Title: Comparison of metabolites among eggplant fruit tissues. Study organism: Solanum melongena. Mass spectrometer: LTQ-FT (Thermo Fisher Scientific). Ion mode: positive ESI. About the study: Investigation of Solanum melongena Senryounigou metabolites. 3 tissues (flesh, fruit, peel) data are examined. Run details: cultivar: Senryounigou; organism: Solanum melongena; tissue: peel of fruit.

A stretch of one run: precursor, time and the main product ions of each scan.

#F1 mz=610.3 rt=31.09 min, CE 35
strong (>30%): 397.2 448.2
medium (5-30%): 449.3 577.4 398.3 195.1 436.2 365.3 368.2 236.2 578.3
weak (<5%): 366.2 437.3 395.4 434.3

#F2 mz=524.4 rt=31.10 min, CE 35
strong (>30%): 506.4 184.2
medium (5-30%): 507.5

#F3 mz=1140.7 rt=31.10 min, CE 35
strong (>30%): 1081.7 1082.7 1121.6
medium (5-30%): 1122.6 1083.7 1123.7
weak (<5%): 1084.7 1053.6

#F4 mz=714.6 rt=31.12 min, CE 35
strong (>30%): 696.4
medium (5-30%): 534.4
weak (<5%): 516.5

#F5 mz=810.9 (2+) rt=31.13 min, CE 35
strong (>30%): 736.6 680.6 679.9
medium (5-30%): 1164.6 666.1 722.6 737.5 788.1 1165.6 1221.6 1065.6 793.3 727.8 1222.7 794.2
weak (<5%): 1066.6 994.6 1166.7

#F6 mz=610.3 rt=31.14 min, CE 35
strong (>30%): 397.3 448.3
medium (5-30%): 449.3 577.4 398.3 195.1 436.1 365.3 368.3 236.2 578.4 396.4 366.3 399.3
weak (<5%): 348.1 450.3 434.2 174.2

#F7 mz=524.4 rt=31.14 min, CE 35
strong (>30%): 506.4 184.2
medium (5-30%): 507.5
weak (<5%): 185.2

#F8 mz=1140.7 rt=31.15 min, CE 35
strong (>30%): 1081.7 1082.7 1121.7
medium (5-30%): 1122.7 1083.8 1123.7 1084.7
weak (<5%): 1010.5 1011.8

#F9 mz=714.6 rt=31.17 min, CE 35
strong (>30%): 696.4
medium (5-30%): 534.4

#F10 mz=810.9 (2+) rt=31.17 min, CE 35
strong (>30%): 736.6 680.1
medium (5-30%): 737.6 1164.5 681.1 666.0 788.7 787.9 1221.7 1165.6 723.2 1065.6 728.0 722.5 666.6 793.3
weak (<5%): 1166.7 994.5

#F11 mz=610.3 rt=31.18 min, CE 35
strong (>30%): 397.3 448.3
medium (5-30%): 577.4 398.3 449.3 195.2 365.3 436.3 368.3 578.3 396.5 236.2
weak (<5%): 366.3 399.4 174.1 592.3 450.3 434.2

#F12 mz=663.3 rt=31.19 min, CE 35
strong (>30%): 453.1 435.2 471.3
medium (5-30%): 291.2 470.7 645.5 281.2 273.2 627.3 644.7 417.3
weak (<5%): 309.3 558.6 407.0 315.2 373.3 274.1 472.9

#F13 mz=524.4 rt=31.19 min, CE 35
strong (>30%): 506.4 184.2 507.5

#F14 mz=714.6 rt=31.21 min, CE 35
strong (>30%): 696.4
medium (5-30%): 534.4

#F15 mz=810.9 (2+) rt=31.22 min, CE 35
strong (>30%): 736.6 680.1
medium (5-30%): 1164.6 737.6 788.2 666.1 1165.5 723.2 722.4 681.1 793.3 1065.5 1221.6 1222.6 727.7
weak (<5%): 1066.6 1166.6 994.5

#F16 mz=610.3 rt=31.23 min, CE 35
strong (>30%): 448.3 397.3
medium (5-30%): 398.3 577.3 449.3 195.2 365.3 436.4 396.6 368.3 236.3 578.4
weak (<5%): 366.4 399.3 434.2 450.3

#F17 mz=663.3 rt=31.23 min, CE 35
strong (>30%): 453.1 471.1 291.3 435.2
medium (5-30%): 281.2 627.1 644.8 417.2 273.2
weak (<5%): 315.2 292.6

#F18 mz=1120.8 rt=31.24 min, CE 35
strong (>30%): 1102.6 666.4
medium (5-30%): 1084.6 665.2 1044.4 893.3 1101.5 892.4 667.5 1103.6 779.7 570.4 1043.7 1087.4
weak (<5%): 1045.7 1088.6 921.5 853.1

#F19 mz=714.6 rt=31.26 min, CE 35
strong (>30%): 696.4
medium (5-30%): 534.4
weak (<5%): 516.6 551.9

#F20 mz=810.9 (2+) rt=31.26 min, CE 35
strong (>30%): 736.6 680.6 679.8
medium (5-30%): 1164.6 722.7 737.5 666.1 788.1 1165.6 793.4 1221.7 1065.5 1222.7
weak (<5%): 727.7 994.5 1166.7 1066.6 681.5

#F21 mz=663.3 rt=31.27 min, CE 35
strong (>30%): 453.1 471.0 435.3 291.3
medium (5-30%): 627.3 273.1 645.1 281.2
weak (<5%): 417.1 472.9 309.3

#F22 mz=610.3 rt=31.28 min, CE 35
strong (>30%): 397.3 448.3
medium (5-30%): 449.3 577.4 398.3 195.1 436.2 365.3 236.2 368.4 396.4 578.5 366.3
weak (<5%): 591.4 395.5 348.4 399.5 450.3

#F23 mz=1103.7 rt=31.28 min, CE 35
strong (>30%): 665.4 666.3
medium (5-30%): 1043.5 1044.6 1083.6 647.3 485.3 667.3 892.5 486.3 1084.7 607.3 648.4 893.5 891.7 339.2 504.3
weak (<5%): 1045.4

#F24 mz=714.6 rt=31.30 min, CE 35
strong (>30%): 696.4
medium (5-30%): 534.4

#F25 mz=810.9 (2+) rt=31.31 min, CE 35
strong (>30%): 736.7 680.1
medium (5-30%): 1164.6 737.6 788.6 1165.6 723.1 665.9 681.1 666.5 722.4 793.6 787.9 1221.6 1065.5 1222.7
weak (<5%): 727.8 1066.6

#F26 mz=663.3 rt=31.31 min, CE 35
strong (>30%): 453.2 471.1 435.2
medium (5-30%): 291.3 281.2 645.4 644.6 273.3
weak (<5%): 417.2 315.4

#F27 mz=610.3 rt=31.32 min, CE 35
strong (>30%): 397.3 448.3
medium (5-30%): 398.3 577.4 449.3 195.2 436.1 368.2 365.2 236.2 578.4 395.5
weak (<5%): 366.3 399.2 450.3 437.2 592.3

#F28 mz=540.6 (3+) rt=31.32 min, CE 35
strong (>30%): 736.6
medium (5-30%): 737.6 491.4 509.8 680.1 497.7
weak (<5%): 525.9 492.0 680.9

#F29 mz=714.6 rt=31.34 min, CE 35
strong (>30%): 696.4
medium (5-30%): 534.5

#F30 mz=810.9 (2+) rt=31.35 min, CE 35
strong (>30%): 737.1 736.4 680.5 679.8
medium (5-30%): 1164.6 666.1 788.2 1221.7 722.7 1165.7 1222.7 1065.6 994.6 1066.6 793.8 1166.7 792.9 723.6
